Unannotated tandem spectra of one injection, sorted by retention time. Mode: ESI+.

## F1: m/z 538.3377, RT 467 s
ProductMz	Relative [%]
139.1119	3
194.1182	3
210.1104	29
278.2116	4
293.2122	6
295.2157	6
296.2222	3
309.6834	3
351.2164	7
502.3250	3
520.3255	74
538.3344	100

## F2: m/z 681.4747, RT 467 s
ProductMz	Relative [%]
91.9225	2
93.0707	1
97.0352	1
149.0124	1
219.1884	1
258.2520	1
317.2232	2
328.1712	1
335.2328	13
344.2753	1
353.2441	19
369.2403	5
663.4528	5
681.4695	100

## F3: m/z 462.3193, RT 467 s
ProductMz	Relative [%]
95.0862	2
150.1281	27
249.1734	5
272.2010	4
276.1964	14
290.2118	51
290.2448	2
304.2273	13
348.2169	5
444.3137	10
462.3217	100

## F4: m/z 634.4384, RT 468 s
ProductMz	Relative [%]
362.2331	4
376.2480	7
444.3106	13
462.3220	100
634.4357	40

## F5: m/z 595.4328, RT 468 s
ProductMz	Relative [%]
95.0863	1
125.0971	1
249.1963	14
251.0971	1
267.2070	27
283.2025	2
315.1151	2
577.3424	2
577.4286	2
595.4341	100

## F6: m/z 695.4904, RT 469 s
ProductMz	Relative [%]
91.9239	2
97.1021	2
119.0871	1
195.9851	1
257.1006	1
304.9099	1
330.1963	1
331.2384	2
349.2497	16
365.2472	2
367.2598	21
383.2562	3
500.0067	1
667.7826	1
677.4637	1
695.4862	100

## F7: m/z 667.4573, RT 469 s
ProductMz	Relative [%]
91.9241	2
139.1116	1
151.1123	1
200.8031	1
237.1603	3
278.2139	1
293.2164	1
303.2068	2
321.2181	11
323.2354	2
337.2134	1
339.2279	23
390.9446	1
461.3376	7
479.3518	5
497.9562	1
649.4415	8
667.4554	100

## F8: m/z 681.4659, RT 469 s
ProductMz	Relative [%]
109.8894	2
127.1422	1
334.1755	2
335.2334	12
351.2254	2
353.2443	21
367.2623	2
369.2395	3
456.1729	2
464.3094	2
663.4563	6
681.4680	100

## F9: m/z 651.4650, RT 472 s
ProductMz	Relative [%]
91.9230	4
237.1604	9
293.2230	23
307.2386	4
321.2177	13
323.2325	4
339.2281	72
339.2694	4
353.2424	4
461.3354	5
479.3512	14
633.4595	9
651.4612	100

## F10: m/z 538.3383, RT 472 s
ProductMz	Relative [%]
83.0863	3
91.9248	4
93.0706	3
151.1121	5
210.1104	25
293.2109	9
474.3200	4
520.3243	74
538.3318	100

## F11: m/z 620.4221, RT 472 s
ProductMz	Relative [%]
290.2122	6
308.2222	25
412.2859	4
430.2951	13
444.3114	16
448.3061	55
462.3221	100
620.4223	35

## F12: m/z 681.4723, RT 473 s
ProductMz	Relative [%]
125.0967	2
293.2134	1
309.6737	1
309.7039	1
317.2232	2
335.2337	16
353.2440	28
353.2864	2
369.2374	2
663.4551	4
681.4692	100

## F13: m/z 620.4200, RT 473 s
ProductMz	Relative [%]
290.2115	7
308.2222	33
430.2952	10
444.3113	16
448.3064	32
462.3220	100
620.4222	32

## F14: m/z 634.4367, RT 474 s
ProductMz	Relative [%]
290.2119	5
426.3022	4
444.3114	22
462.3220	100
634.4356	49

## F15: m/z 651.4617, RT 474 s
ProductMz	Relative [%]
237.1599	10
293.2228	24
306.2059	4
307.2394	4
321.2184	12
339.2283	100
479.3506	10
633.4551	15
651.4614	89

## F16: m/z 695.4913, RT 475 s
ProductMz	Relative [%]
91.9233	3
109.1016	1
137.0721	1
203.0636	1
293.2091	1
304.3605	1
331.2375	2
349.2482	15
358.9892	1
365.2415	1
367.2594	22
383.2537	4
677.4456	4
695.4865	100

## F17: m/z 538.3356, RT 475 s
ProductMz	Relative [%]
210.1106	27
293.2105	6
350.2308	4
520.3252	100
538.3319	83

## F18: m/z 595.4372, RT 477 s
ProductMz	Relative [%]
124.0760	3
180.1021	62
249.1964	15
267.2069	29
303.1704	18
595.4327	100

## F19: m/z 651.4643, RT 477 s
ProductMz	Relative [%]
237.1595	10
293.2224	22
306.2079	5
321.2178	14
323.2343	4
339.2280	100
479.3486	4
633.4508	10
651.4614	89

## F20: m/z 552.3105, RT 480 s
ProductMz	Relative [%]
95.0859	1
139.1121	3
151.1127	2
173.1174	2
210.1111	5
211.0943	4
224.1278	2
293.2116	2
320.2188	6
364.2098	36
364.2552	2
380.2049	2
534.3028	2
552.3146	100

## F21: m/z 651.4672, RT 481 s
ProductMz	Relative [%]
237.1613	5
293.2231	11
303.2080	4
306.2074	4
321.2181	14
323.2372	4
339.2281	65
379.2611	3
461.3408	3
479.3508	7
633.4579	8
651.4612	100

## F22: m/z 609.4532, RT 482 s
ProductMz	Relative [%]
81.0709	2
91.9230	2
200.9530	2
211.1331	1
263.2121	11
279.2079	2
281.2226	25
281.2515	1
297.2205	3
335.1842	1
591.4384	3
609.4500	100

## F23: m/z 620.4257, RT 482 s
ProductMz	Relative [%]
290.2118	13
308.2224	47
430.2946	14
448.3062	100
462.3202	8
620.4290	25

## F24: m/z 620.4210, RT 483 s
ProductMz	Relative [%]
290.2116	15
308.2222	59
430.2950	13
448.3063	100
462.3204	7

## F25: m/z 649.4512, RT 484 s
ProductMz	Relative [%]
83.0500	1
91.9229	1
95.0858	1
137.0974	1
139.1125	2
303.2077	2
304.1944	1
321.2180	10
337.2129	1
339.2283	20
477.3382	1
631.4300	3
649.4440	100

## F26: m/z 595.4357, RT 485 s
ProductMz	Relative [%]
180.1020	7
188.0714	1
221.2019	2
249.1963	15
267.2069	29
283.1164	1
303.1704	2
577.3466	1
577.4229	2
595.4326	100

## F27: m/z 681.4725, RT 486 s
ProductMz	Relative [%]
172.1336	1
317.2242	1
335.2329	12
351.2141	1
353.2441	24
353.2856	1
369.2347	1
663.4515	3
681.4689	100

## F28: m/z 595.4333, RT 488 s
ProductMz	Relative [%]
180.1025	1
221.2018	2
249.1966	15
267.2069	28
335.2202	1
577.3396	2
577.4276	2
595.4325	100

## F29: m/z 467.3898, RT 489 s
ProductMz	Relative [%]
194.9362	1
207.1859	10
262.9232	3
263.2484	3
277.2634	6
293.2604	1
335.2695	3
349.2840	3
431.3637	10
449.3745	31
467.3863	100

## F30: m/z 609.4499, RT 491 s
ProductMz	Relative [%]
263.2119	13
281.2226	28
591.4456	2
609.4490	100

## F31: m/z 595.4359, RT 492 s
ProductMz	Relative [%]
81.0706	2
91.9241	1
221.2021	2
249.1960	15
267.2069	33
293.2133	2
307.2380	1
335.2216	2
351.1842	1
407.3283	3
479.3485	2
577.3384	2
577.4250	4
595.4327	100

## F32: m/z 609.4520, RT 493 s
ProductMz	Relative [%]
263.2119	13
281.2226	27
297.2190	1
591.4443	3
609.4494	100

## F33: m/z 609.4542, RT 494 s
ProductMz	Relative [%]
263.2122	12
279.2065	1
281.2226	28
591.4394	3
609.4495	100

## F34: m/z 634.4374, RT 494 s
ProductMz	Relative [%]
444.3111	15
462.3218	100
634.4364	27

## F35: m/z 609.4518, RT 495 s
ProductMz	Relative [%]
81.0705	1
263.2120	13
279.2098	2
281.2226	30
591.4387	3
609.4494	100

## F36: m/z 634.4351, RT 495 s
ProductMz	Relative [%]
444.3122	21
462.3216	100
634.4377	40

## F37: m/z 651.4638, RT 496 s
ProductMz	Relative [%]
81.0709	2
237.1613	5
293.2236	8
303.2091	2
305.2245	2
306.2065	3
307.2400	3
321.2186	7
323.2332	6
339.2276	14
461.3388	10
463.3555	4
479.3488	40
633.4555	11
651.4601	100

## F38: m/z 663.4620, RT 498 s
ProductMz	Relative [%]
79.0554	1
83.0867	1
91.0551	1
95.0861	1
147.1774	1
152.8084	1
173.1180	1
240.2484	1
302.0392	1
317.2238	2
335.2334	12
351.2312	2
353.2440	15
405.2577	1
544.8879	1
544.9639	1
645.4489	1
663.4591	100

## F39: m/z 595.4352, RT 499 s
ProductMz	Relative [%]
95.0863	1
249.1963	13
267.1765	2
267.2068	33
293.2124	2
407.3264	4
479.3505	2
577.3309	3
577.4230	2
595.4325	100

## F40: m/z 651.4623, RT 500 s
ProductMz	Relative [%]
99.0812	2
221.1096	2
237.1616	3
293.2245	6
305.2247	5
306.2087	5
307.2393	2
321.2196	4
323.2019	2
323.2356	7
339.2286	18
402.6802	2
461.3353	10
463.3576	3
479.3487	30
615.4345	2
633.4504	18
651.4613	100

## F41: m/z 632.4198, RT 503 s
ProductMz	Relative [%]
442.2956	20
460.3065	100
632.4187	40

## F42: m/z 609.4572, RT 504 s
ProductMz	Relative [%]
89.0604	1
263.2122	15
279.2086	1
281.2227	34
297.2185	2
591.4324	3
609.4514	100

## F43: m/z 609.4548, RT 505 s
ProductMz	Relative [%]
93.0705	1
97.1016	2
200.9516	2
263.2119	14
281.2227	34
297.2173	2
353.2293	1
591.4409	4
609.4517	100

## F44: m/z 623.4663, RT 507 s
ProductMz	Relative [%]
277.2280	13
293.2220	2
295.2381	27
311.2343	1
605.4488	2
623.4643	100

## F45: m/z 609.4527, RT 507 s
ProductMz	Relative [%]
200.9533	1
263.2120	15
281.2226	31
297.2181	1
591.4424	4
609.4503	100

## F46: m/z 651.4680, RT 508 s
ProductMz	Relative [%]
293.2131	3
321.2183	3
323.2332	5
339.2292	7
365.2427	5
461.3383	15
463.3535	4
479.2791	3
479.3482	61
633.4403	7
651.4626	100

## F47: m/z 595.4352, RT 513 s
ProductMz	Relative [%]
93.0704	2
221.2016	2
249.1963	18
267.2069	37
309.7374	2
577.3333	3
577.4181	2
595.4324	100

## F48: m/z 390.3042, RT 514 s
ProductMz	Relative [%]
272.2014	10
290.2118	100
326.2565	4
390.3008	23

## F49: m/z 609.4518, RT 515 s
ProductMz	Relative [%]
263.2122	15
281.2225	35
591.4347	2
609.4494	100

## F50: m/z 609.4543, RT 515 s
ProductMz	Relative [%]
263.2121	13
281.2227	31
591.4393	2
609.4500	100

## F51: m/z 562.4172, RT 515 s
ProductMz	Relative [%]
372.2898	15
390.3006	100
444.3124	5
462.3222	21
562.4096	22

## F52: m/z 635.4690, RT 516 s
ProductMz	Relative [%]
97.1022	1
139.1119	1
303.2081	2
307.2388	1
321.2176	13
323.2327	1
339.2283	21
339.2691	1
463.3245	1
617.4548	3
635.4645	100

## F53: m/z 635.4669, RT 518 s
ProductMz	Relative [%]
303.2049	3
307.2402	2
321.2176	11
323.2354	2
339.2285	24
617.4626	3
635.4644	100

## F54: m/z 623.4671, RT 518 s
ProductMz	Relative [%]
95.0863	1
277.2280	15
293.2215	2
295.2384	26
311.2339	2
605.4521	3
623.4643	100

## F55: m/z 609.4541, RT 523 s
ProductMz	Relative [%]
263.2121	17
281.2227	38
591.4441	2
609.4490	100

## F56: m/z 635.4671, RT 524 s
ProductMz	Relative [%]
91.9237	1
93.0708	1
95.0863	2
281.2244	1
289.2288	2
293.2152	1
303.2086	2
307.2060	1
307.2374	6
321.2174	10
323.2347	2
323.2694	2
325.2504	1
339.2282	21
463.3356	1
617.3484	1
617.4501	5
635.4650	100

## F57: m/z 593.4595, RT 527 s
ProductMz	Relative [%]
263.2118	20
281.2226	69
575.4390	4
593.4540	100

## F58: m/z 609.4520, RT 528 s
ProductMz	Relative [%]
263.2121	16
281.2227	35
609.4491	100

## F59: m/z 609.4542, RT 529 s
ProductMz	Relative [%]
109.1017	2
139.1123	2
200.9533	2
263.2125	12
281.2227	34
395.2172	1
459.8487	2
591.4483	1
609.4514	100

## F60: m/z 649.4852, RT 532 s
ProductMz	Relative [%]
317.2237	2
335.2326	13
353.2437	25
353.2854	1
649.4800	100

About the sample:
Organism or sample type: Mus musculus
Mass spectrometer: Q Exactive
Run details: time: day 75; material: feces; method: C18 reverse phase, positive ESI, Q Exactive; extract: methanol-water (4:1); health: healthy; treatment: iron-enriched diet (0.6% Fe)
Data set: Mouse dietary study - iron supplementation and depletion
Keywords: Dietary study, iron, metals
